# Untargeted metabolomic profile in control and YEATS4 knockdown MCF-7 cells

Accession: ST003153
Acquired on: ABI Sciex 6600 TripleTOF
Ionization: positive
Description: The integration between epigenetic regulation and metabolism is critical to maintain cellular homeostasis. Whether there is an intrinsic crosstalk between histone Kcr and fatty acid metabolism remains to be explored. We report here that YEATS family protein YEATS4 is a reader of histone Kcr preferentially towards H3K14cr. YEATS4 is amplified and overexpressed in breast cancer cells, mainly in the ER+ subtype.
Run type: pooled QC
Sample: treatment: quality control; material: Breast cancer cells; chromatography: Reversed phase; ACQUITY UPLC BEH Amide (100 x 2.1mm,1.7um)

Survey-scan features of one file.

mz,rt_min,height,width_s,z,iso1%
961.004,5.58,1.8e4,4,1,27
896.042,5.58,1.7e4,4,1,33
1195.043,5.58,1.7e4,4,1,33
539.490,5.58,1.7e4,5,-,-
1171.082,5.58,1.7e4,4,1,43
744.507,5.58,1.7e4,4,2,57
456.984,5.59,2.2e5,7,1,11
374.977,5.59,1.7e5,7,1,8
644.959,5.59,9.1e4,7,1,13
726.966,5.59,8.9e4,6,1,19
808.972,5.59,8.3e4,6,1,18
890.979,5.59,6.7e4,5,1,17
972.986,5.59,4.6e4,5,1,25
550.971,5.59,3.9e4,5,1,10
632.977,5.59,3.8e4,5,1,13
591.974,5.59,3.7e4,5,2,37
1054.991,5.59,3.4e4,5,1,24
837.993,5.59,3.0e4,4,1,18
685.962,5.59,2.5e4,6,-,-
767.969,5.59,2.3e4,4,1,17
660.990,5.59,1.7e4,7,-,-
621.497,5.59,1.7e4,5,-,-
226.996,5.60,1.5e5,8,1,5
562.953,5.60,7.5e4,7,1,11
144.989,5.60,5.9e4,8,-,-
480.946,5.60,5.5e4,7,1,14
496.977,5.60,4.0e4,7,-,-
578.983,5.60,2.8e4,7,-,-
832.935,5.60,2.5e4,7,1,26
750.928,5.60,2.1e4,7,1,25
335.106,5.60,1.9e4,4,-,-
521.948,5.60,1.8e4,6,2,33
250.958,5.61,6.6e4,9,-,-
398.939,5.61,5.4e4,7,1,10
332.964,5.61,4.6e4,9,1,8
414.970,5.61,2.8e4,8,1,11
668.921,5.61,1.8e4,7,1,24
586.914,5.61,1.8e4,3,-,-
128.957,5.62,5.4e5,10,1,1
316.932,5.62,5.0e4,4,-,-
